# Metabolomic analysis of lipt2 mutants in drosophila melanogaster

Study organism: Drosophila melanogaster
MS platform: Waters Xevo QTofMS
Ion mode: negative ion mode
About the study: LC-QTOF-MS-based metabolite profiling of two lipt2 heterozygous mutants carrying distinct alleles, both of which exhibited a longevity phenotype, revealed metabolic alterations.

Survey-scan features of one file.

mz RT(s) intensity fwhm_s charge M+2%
91.003 1125 5.1e0 3 - -
242.966 1126 1.3e1 8 - -
125.043 1127 3.0e0 8 - -
228.948 1127 3.0e0 5 - -
125.043 1130 3.0e0 8 - -
226.955 1130 3.0e0 6 - -
168.839 1132 2.0e0 4 - -
188.970 1132 8.1e0 15 - -
218.002 1134 6.1e0 5 - -
89.023 1134 4.9e0 5 - -
96.964 1136 4.1e0 4 - -
203.986 1137 4.1e0 5 - -
60.019 1139 5.1e0 5 - -
142.976 1139 1.4e1 6 - -
142.016 1139 7.3e0 8 - -
218.013 1139 6.1e0 8 - -
70.947 1142 3.0e0 8 - -
102.957 1146 3.0e0 10 - -
60.016 1149 7.1e0 6 - -
299.010 1151 5.1e0 5 - -
158.988 1152 5.1e0 6 - -
201.027 1154 3.0e0 5 - -
128.960 1158 8.1e0 27 - -
60.020 1158 8.1e0 10 - -
128.002 1160 3.0e0 6 - -
182.961 1161 3.0e0 3 - -
72.944 1167 3.0e0 6 - -
218.006 1170 6.5e0 6 - -
143.018 1172 3.0e0 8 - -
105.015 1174 3.0e0 5 - -
201.028 1174 7.1e0 4 - -
240.966 1176 1.2e1 5 - -
142.018 1176 8.1e0 13 - -
125.048 1176 3.0e0 6 - -
89.027 1177 4.1e0 8 - -
194.996 1180 2.0e0 6 - -
244.960 1188 7.1e0 5 - -
284.981 1190 3.0e0 9 - -
128.960 1190 1.0e1 6 - -
142.022 1191 1.0e1 4 - -
242.967 1192 1.1e1 7 - -
188.971 1195 9.1e0 6 - -
